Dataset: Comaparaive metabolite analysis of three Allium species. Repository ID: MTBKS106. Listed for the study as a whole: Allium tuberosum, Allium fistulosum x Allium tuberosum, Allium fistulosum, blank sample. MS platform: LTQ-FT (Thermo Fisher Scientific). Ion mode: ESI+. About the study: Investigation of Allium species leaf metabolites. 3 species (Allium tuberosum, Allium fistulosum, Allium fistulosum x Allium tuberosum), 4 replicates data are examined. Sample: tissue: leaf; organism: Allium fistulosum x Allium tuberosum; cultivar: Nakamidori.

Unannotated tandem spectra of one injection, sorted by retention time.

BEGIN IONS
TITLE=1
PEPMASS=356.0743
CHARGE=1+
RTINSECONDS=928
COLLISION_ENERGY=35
226.9710 100
225.9761 34
225.0266 28
209.9890 11
281.0044 11
177.0675 7
280.1264 5
208.9976 4
130.1659 4
179.1047 3
338.0339 3
END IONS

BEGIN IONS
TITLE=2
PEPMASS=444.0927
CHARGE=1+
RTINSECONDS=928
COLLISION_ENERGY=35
315.0181 100
380.0216 70
251.0620 68
368.9629 7
END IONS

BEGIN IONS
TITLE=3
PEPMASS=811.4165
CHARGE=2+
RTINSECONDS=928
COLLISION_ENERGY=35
737.0162 100
736.3093 97
680.1039 86
722.5920 24
1164.5190 23
1165.4987 21
787.8378 20
788.5958 17
680.9786 17
793.5086 14
1065.4236 13
665.8003 12
1221.5951 10
801.7438 10
666.5052 8
1066.5442 8
727.7834 8
994.4918 8
END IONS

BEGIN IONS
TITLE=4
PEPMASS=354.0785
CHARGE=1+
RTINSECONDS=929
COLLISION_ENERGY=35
224.9870 100
208.0509 11
279.0643 11
177.0545 8
130.0194 3
END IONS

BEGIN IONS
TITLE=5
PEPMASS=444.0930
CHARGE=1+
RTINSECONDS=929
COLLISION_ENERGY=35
314.9462 100
380.0439 66
251.0959 61
369.0526 9
426.0486 4
END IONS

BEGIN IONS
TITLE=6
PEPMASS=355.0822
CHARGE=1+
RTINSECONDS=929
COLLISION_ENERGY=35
225.0758 100
226.0482 70
207.9337 11
280.1552 11
177.0776 10
208.9657 9
279.0728 7
178.1351 4
130.0121 4
END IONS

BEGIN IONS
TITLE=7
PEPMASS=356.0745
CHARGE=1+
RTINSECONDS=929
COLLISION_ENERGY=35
226.9594 100
225.9724 48
225.0202 36
210.0588 12
281.0838 9
177.0755 7
280.0914 6
209.0026 5
130.0856 4
179.0587 3
207.9550 3
END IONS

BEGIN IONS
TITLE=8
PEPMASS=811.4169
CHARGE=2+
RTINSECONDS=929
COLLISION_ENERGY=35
736.5955 100
680.4737 28
679.8173 24
1164.5481 18
737.5489 17
722.6266 13
666.0497 13
787.8378 10
1165.5905 10
788.6497 8
1065.4778 6
793.3812 5
1221.5586 5
1222.6060 4
1066.4736 4
727.6437 4
801.7068 4
794.0889 4
END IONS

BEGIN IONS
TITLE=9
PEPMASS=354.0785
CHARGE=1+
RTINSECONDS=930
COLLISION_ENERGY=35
224.9962 100
207.9942 11
279.0933 11
177.1268 9
END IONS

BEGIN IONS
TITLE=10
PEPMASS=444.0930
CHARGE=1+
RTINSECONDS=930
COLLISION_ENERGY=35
314.9646 100
251.0533 64
380.1040 62
369.1436 7
426.0694 3
END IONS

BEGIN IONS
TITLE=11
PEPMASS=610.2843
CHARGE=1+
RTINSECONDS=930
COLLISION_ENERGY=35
448.2109 100
397.2334 96
449.2154 34
398.2924 28
577.2474 20
195.1488 16
436.1342 13
578.3025 11
365.2460 11
368.2682 9
236.1659 6
174.1191 5
366.2581 5
437.1960 4
592.3316 4
434.2329 4
END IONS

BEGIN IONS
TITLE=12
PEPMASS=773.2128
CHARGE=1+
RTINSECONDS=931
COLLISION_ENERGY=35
611.1392 100
449.0821 24
287.1227 15
END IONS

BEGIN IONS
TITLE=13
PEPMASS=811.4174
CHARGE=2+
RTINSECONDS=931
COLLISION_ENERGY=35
736.5373 100
680.0840 43
737.5951 18
788.0916 17
1164.5588 16
666.0957 13
1165.6038 11
722.6497 11
681.0450 8
793.5667 8
1065.5026 7
801.6713 6
1221.5645 6
789.0129 5
1066.5181 5
727.7577 5
1222.5260 5
1166.6017 3
END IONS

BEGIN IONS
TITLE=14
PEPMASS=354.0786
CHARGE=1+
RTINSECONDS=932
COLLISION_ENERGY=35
225.0198 100
207.9967 11
279.0866 10
177.0652 7
END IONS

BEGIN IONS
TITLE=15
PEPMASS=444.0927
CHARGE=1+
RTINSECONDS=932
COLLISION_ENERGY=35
315.0202 100
251.0868 64
380.0207 58
369.0596 6
426.0349 4
END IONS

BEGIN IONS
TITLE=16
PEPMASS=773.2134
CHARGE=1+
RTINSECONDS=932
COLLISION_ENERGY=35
610.9780 100
449.1186 22
287.1703 11
END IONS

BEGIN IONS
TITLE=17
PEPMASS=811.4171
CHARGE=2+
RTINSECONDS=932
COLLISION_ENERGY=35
737.0645 100
736.4013 96
680.5355 50
679.8304 47
788.1328 32
1164.5647 24
666.0484 22
1165.5447 18
802.0950 12
1065.4971 12
793.1374 11
722.4020 11
1221.5009 11
723.0569 10
1222.5735 9
793.8166 9
789.0460 9
727.7573 9
END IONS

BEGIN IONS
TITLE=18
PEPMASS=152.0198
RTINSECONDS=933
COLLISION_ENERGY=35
131.0160 100
140.0312 40
88.0202 28
134.1200 13
111.0781 10
124.1159 8
136.0203 8
110.1050 4
108.0050 3
END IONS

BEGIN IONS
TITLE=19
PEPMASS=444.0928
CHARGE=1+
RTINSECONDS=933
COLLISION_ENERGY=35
315.0334 100
251.0484 64
380.0935 60
369.0812 9
426.0674 4
END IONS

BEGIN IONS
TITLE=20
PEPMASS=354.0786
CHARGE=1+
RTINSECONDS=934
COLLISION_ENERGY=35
225.0280 100
207.9041 13
279.0249 10
177.0832 7
130.0267 3
END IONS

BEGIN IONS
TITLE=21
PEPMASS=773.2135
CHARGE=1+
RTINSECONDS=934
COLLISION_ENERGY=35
611.1105 100
449.0511 28
287.1359 12
END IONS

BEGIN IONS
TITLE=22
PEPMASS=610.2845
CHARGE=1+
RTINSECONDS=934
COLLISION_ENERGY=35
448.2059 100
397.2009 94
449.3123 35
398.2233 30
577.2799 26
195.1103 17
436.2071 16
368.2014 12
365.2459 12
578.2414 10
236.1974 9
366.2654 5
224.1808 4
434.1600 4
437.2625 3
END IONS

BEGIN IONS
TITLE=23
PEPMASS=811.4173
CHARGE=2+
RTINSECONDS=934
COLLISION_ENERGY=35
736.5768 100
680.0931 43
1164.5493 17
788.1259 17
737.4831 16
722.6688 13
666.0429 11
1165.5134 9
681.0269 8
1065.5175 7
1221.5717 7
793.1838 7
727.7318 5
1066.5488 5
794.0673 5
801.9730 4
994.5401 4
789.0512 4
END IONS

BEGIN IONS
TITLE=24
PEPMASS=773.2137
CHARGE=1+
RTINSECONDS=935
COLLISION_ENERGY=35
610.9932 100
449.1025 24
287.1104 13
END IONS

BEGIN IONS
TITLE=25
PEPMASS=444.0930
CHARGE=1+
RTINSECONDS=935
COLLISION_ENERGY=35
314.9769 100
251.1102 62
380.0738 57
369.1327 7
END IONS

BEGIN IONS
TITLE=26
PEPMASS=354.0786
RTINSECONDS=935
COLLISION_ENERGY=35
224.9756 100
207.9594 12
279.1094 10
177.0840 7
130.0673 3
END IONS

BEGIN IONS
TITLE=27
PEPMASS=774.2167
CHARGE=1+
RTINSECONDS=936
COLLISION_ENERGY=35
612.0336 100
610.9361 39
450.1415 16
449.1008 14
287.1038 8
288.1021 7
END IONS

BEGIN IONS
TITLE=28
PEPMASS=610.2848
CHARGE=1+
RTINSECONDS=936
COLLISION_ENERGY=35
448.2103 100
397.2137 97
449.1981 27
398.2265 26
577.2635 23
436.1543 16
368.2418 13
195.0832 13
365.2353 11
578.2455 11
236.2173 8
366.2297 5
592.2749 4
434.2951 3
437.2199 3
END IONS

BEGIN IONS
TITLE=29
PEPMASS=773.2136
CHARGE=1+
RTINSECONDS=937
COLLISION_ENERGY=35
610.9990 100
449.0421 22
287.1602 12
END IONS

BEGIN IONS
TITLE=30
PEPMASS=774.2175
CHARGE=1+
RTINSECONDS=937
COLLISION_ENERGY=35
610.9877 100
449.0643 21
287.1193 10
612.0351 4
END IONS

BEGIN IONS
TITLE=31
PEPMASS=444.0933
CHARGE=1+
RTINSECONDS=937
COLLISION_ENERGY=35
314.9484 100
251.0797 63
380.0564 57
369.0852 7
425.9889 3
END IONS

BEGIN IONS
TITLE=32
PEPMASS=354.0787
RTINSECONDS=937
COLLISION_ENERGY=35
225.0075 100
279.0464 11
208.0560 10
177.0942 6
130.1430 3
END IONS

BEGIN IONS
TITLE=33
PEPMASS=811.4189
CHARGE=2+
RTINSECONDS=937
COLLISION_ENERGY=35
736.6140 100
680.5291 26
679.8116 23
1164.5787 17
737.3901 15
722.6899 14
666.0705 12
788.6096 11
787.8674 11
1165.5979 10
1065.5475 7
801.7896 6
793.3074 6
1221.6143 6
737.9910 4
1222.6324 4
666.8808 4
794.1239 4
END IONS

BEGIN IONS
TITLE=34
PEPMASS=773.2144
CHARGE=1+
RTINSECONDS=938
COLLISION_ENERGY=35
611.0024 100
449.0405 24
287.0969 11
END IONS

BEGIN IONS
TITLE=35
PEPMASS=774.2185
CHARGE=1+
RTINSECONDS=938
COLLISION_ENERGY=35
611.0250 100
449.0587 22
287.0600 10
END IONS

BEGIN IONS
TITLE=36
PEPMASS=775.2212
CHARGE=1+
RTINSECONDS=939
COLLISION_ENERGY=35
613.1099 100
612.1868 24
645.4308 14
611.3475 14
450.0339 12
595.0630 7
448.9395 7
679.4786 7
493.5041 6
287.1501 6
628.3260 4
702.0213 4
END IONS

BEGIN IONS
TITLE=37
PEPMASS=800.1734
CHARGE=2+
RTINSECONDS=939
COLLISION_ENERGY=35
611.0085 100
827.1846 87
826.1855 36
772.8726 35
988.8084 35
449.1294 34
665.1447 31
718.8730 21
664.2849 19
824.9942 19
287.0338 18
1437.0414 14
1274.1536 12
1112.9860 12
1275.0146 11
1111.9089 7
987.6196 7
611.9995 7
END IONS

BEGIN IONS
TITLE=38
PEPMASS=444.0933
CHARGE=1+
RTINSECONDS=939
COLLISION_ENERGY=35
314.9675 100
251.0343 60
380.1036 56
369.0180 5
426.1324 3
END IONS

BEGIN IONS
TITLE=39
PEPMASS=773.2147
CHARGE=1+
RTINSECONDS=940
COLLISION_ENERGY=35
611.0574 100
449.0529 21
287.1339 12
END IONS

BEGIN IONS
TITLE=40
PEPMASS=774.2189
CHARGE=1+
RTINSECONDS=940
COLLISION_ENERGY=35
611.0163 100
449.0995 20
287.2128 11
END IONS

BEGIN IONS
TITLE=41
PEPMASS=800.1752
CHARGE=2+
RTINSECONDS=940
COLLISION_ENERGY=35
611.0203 100
827.0851 79
826.1577 44
772.9473 31
449.0469 27
665.0933 26
988.9167 25
287.0923 20
825.0361 15
1273.8578 13
664.1922 13
718.9731 12
612.0085 9
1111.8533 9
1112.9363 9
1275.0074 8
718.2828 8
663.1033 7
END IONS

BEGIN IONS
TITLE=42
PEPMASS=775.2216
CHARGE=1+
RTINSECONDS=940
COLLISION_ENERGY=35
613.1795 100
612.4096 79
450.1761 26
287.2213 21
428.2715 16
555.3085 12
757.3483 11
294.0834 8
610.9869 8
575.5578 7
288.0284 7
385.3891 4
451.0106 3
END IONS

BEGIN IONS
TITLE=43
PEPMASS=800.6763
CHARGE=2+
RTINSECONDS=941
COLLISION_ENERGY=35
827.0324 100
611.0045 69
665.0769 29
988.8956 27
772.9214 26
449.1313 24
287.1137 17
719.0381 14
1274.8789 13
1436.9581 9
1113.1213 7
503.0766 7
612.0616 6
828.0951 5
664.1400 4
1112.2803 4
END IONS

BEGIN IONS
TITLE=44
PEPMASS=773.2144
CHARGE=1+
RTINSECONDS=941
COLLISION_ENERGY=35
611.0320 100
449.0959 24
287.1233 12
END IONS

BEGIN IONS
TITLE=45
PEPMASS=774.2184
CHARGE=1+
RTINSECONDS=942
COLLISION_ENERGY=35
611.0109 100
449.0794 21
287.1578 10
END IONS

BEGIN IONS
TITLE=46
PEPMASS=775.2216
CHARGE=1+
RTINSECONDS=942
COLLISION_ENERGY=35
613.1594 100
612.1227 33
611.2032 23
451.1260 21
450.1783 10
595.1626 8
288.0628 7
701.7354 5
739.5826 5
491.3812 3
593.9710 3
355.2617 3
END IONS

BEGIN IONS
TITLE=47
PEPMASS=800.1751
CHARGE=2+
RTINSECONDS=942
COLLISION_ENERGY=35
611.0159 100
827.1233 78
826.0526 32
988.9097 28
772.8362 23
449.1205 23
287.1440 21
825.0497 20
665.1275 19
719.0120 19
664.2415 18
1273.9631 17
1274.8700 16
1111.7545 9
986.8198 7
663.0576 7
1113.0160 7
1436.5248 6
END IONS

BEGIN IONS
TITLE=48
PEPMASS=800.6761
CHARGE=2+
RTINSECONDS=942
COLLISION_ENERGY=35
826.9443 100
611.0082 75
664.9830 35
988.9641 25
449.0784 22
772.9600 21
1274.7850 21
718.9540 19
287.0744 15
1113.0647 11
1437.0902 8
503.1139 6
772.3290 5
827.9590 4
638.1097 4
612.0539 3
988.2380 3
950.8123 3
END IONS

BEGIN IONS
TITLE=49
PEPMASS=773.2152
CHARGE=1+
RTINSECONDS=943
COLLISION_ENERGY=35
611.0157 100
449.0584 21
287.1026 11
END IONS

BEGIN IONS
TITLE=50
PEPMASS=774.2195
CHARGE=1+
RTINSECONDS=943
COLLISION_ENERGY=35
610.9780 100
449.0953 20
287.1339 10
END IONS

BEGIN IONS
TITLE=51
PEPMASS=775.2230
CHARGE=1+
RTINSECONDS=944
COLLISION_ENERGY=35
613.0854 100
701.8793 22
288.2238 21
611.8635 19
610.8188 18
450.8063 13
364.1235 11
687.9698 10
645.1885 9
448.8225 9
644.2785 8
655.3199 6
433.1770 6
694.9997 5
555.4922 5
503.0419 4
END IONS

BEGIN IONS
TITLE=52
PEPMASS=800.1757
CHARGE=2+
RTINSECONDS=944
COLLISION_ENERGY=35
611.0233 100
827.1681 100
826.3966 41
665.1282 37
989.0207 37
772.8469 33
449.1461 32
718.8768 23
287.1987 23
1112.9033 18
1274.9712 18
664.2241 13
1436.9390 12
1436.2242 7
1111.8915 6
503.2032 6
612.0561 5
1274.3639 5
END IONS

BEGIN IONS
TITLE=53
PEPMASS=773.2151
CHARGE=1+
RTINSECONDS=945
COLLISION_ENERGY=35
611.0151 100
449.0410 22
287.1140 11
END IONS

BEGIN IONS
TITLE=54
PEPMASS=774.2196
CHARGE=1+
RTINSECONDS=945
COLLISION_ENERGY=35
611.0294 100
449.0031 21
287.1675 11
END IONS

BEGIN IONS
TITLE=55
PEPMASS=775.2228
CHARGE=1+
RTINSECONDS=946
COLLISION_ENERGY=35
613.0826 100
611.9409 53
451.0006 26
602.0484 22
611.1211 19
595.1078 16
287.0750 16
702.1224 14
331.0383 10
289.0946 5
449.3886 5
589.3405 4
243.3027 4
547.1179 4
END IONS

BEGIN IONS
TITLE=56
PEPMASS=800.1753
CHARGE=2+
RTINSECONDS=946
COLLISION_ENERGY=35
611.0189 100
827.1005 67
826.0616 44
772.9088 38
449.0773 29
988.8511 26
665.1913 24
287.1192 19
825.0161 18
664.1933 18
1274.0748 14
1436.0751 12
1113.0688 10
719.2896 9
1112.3295 8
1274.9703 8
987.7930 7
718.4977 7
END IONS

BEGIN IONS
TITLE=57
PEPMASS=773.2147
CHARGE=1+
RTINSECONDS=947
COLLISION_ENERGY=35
610.9960 100
449.1915 23
287.0919 11
END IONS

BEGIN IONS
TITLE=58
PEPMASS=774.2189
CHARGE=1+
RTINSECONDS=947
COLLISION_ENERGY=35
611.0634 100
449.0346 20
287.1537 10
END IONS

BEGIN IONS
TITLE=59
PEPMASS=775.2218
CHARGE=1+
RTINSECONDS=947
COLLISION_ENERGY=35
613.2178 100
612.4818 83
611.6152 50
451.2804 37
595.0071 23
449.1357 14
686.2083 14
502.7280 10
450.2812 10
496.7322 7
538.2113 5
END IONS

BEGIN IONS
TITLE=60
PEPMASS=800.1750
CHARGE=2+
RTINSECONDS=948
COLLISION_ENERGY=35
610.9694 100
827.1101 80
826.0834 34
665.0063 32
449.0601 30
772.9025 26
988.8913 23
287.0533 21
664.0587 18
1274.0383 18
718.6633 16
824.9868 14
1275.1185 11
1436.8712 10
1112.0668 10
987.9285 7
1435.9794 7
612.0076 7
END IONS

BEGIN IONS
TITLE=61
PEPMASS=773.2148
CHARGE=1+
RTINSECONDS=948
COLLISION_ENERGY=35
611.0308 100
449.0253 23
287.0851 12
END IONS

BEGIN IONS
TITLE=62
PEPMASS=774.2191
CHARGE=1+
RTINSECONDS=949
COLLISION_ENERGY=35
611.0159 100
449.1152 21
287.1978 9
END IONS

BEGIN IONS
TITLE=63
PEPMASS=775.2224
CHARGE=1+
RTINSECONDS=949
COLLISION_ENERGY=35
612.9804 100
612.1522 33
611.1874 25
450.2585 17
451.2994 17
287.0793 13
449.2355 9
289.0602 5
758.4344 5
595.2748 4
545.2219 4
288.3386 3
END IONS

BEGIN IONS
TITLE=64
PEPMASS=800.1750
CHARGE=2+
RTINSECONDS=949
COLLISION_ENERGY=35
826.9224 100
611.0215 78
772.8946 30
665.1467 26
988.9639 23
449.1213 22
718.9435 15
1275.0302 14
287.0970 14
664.2538 10
1437.0111 9
988.2299 8
1113.1210 8
1274.2831 8
612.0623 7
825.3868 7
503.1089 4
1112.5021 4
END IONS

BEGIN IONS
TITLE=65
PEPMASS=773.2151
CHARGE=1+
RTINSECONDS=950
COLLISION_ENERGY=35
611.0377 100
449.0740 22
287.1400 11
END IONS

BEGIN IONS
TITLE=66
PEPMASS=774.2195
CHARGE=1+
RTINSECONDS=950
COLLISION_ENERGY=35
611.0217 100
449.0532 22
287.0960 11
END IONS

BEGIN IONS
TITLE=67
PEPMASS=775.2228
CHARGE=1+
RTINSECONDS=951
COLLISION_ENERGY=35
613.1957 100
612.5366 59
449.9790 20
610.9380 17
449.2671 14
451.0300 11
289.3024 8
607.6293 7
593.7510 7
700.1879 4
576.4277 4
END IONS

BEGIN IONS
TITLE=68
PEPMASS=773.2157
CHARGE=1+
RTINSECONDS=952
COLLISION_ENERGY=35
611.0532 100
449.1034 21
287.0390 12
END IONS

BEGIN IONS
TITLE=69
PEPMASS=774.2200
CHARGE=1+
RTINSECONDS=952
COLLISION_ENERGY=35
611.0295 100
449.1290 20
287.0685 9
END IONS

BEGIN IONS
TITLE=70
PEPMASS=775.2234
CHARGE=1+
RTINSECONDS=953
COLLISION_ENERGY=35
613.0628 100
612.1353 24
611.1102 16
450.1689 12
451.1909 12
287.1757 11
449.2313 9
288.0906 7
754.1370 3
END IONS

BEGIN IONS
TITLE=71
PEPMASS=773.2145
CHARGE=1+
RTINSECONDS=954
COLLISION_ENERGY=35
611.0013 100
449.1042 23
287.1956 12
END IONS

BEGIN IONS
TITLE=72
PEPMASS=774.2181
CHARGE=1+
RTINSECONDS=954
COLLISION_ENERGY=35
611.0349 100
612.0807 99
449.1429 35
450.1696 19
287.0462 16
288.1039 8
593.0452 5
END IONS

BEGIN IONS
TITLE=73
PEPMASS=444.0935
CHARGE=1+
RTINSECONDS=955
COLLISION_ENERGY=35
315.0154 100
251.0196 57
380.0854 49
426.0432 3
369.0230 3
END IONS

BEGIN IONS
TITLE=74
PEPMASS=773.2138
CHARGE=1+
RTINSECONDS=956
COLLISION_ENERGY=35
611.1054 100
449.1475 21
287.1351 12
END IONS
